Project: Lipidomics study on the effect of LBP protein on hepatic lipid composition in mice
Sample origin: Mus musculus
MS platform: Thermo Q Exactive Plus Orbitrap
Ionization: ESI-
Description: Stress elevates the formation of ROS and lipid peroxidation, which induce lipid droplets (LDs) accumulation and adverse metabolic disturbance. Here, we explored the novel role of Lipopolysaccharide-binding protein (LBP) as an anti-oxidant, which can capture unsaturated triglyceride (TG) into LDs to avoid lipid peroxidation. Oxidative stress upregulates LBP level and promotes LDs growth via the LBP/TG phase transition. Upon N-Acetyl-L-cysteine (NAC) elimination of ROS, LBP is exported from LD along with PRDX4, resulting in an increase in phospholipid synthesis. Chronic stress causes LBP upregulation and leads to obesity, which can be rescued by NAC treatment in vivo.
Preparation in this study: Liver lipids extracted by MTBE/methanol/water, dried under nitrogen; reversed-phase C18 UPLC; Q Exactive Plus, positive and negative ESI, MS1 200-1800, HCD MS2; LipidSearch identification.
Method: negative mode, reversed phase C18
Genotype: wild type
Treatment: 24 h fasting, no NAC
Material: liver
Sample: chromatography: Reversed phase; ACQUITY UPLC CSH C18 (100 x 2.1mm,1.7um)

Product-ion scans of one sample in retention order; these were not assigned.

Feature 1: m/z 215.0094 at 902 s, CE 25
214.9598(1) 215.0093(100) 215.0483(1) 215.0575(1) 215.1277(1)

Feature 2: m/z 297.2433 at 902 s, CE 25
297.1691(5) 297.2072(8) 297.2430(100) 297.2751(2)

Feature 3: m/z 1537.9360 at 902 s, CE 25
105.5923(7) 152.9948(10) 159.4911(6) 183.0502(6) 187.9608(6) 270.8883(7) 279.2326(85) 289.6933(6)
415.2249(25) 853.4438(51) 978.3552(7) 1065.9735(7) 1454.4042(7) 1469.9479(100)

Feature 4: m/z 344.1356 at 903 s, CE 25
112.9030(92) 151.1887(99) 172.7973(100)

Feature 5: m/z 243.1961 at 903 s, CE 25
110.0242(10) 128.9442(8) 174.9548(22) 197.1911(10) 225.1488(22) 243.1973(100)

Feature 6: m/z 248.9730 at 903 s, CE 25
248.9116(1) 248.9730(100) 249.0342(1) 249.1492(1)

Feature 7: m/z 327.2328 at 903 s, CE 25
75.0075(43) 103.1064(38) 171.0480(40) 283.2434(100) 301.2072(40) 306.8627(41)

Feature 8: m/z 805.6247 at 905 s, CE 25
214.2210(11) 281.2487(22) 282.2509(17) 309.9876(12) 380.9432(12) 444.1766(11) 537.3790(10) 627.5231(100)
745.5596(25) 759.6177(57)

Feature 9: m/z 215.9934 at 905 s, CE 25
144.0084(2) 215.9932(100)

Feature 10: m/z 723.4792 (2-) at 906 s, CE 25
152.9951(7) 279.2328(100) 280.2365(10) 415.2255(18)

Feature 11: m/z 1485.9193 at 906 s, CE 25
152.9949(19) 227.1250(25) 279.2328(100) 301.2250(19) 415.2249(37) 446.1248(9) 504.8034(10) 653.2000(10)
869.4127(27) 1346.8444(13) 1485.9192(52)

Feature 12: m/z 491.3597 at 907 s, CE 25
78.0673(23) 141.0594(23) 168.0481(26) 216.1425(23) 301.2371(100)
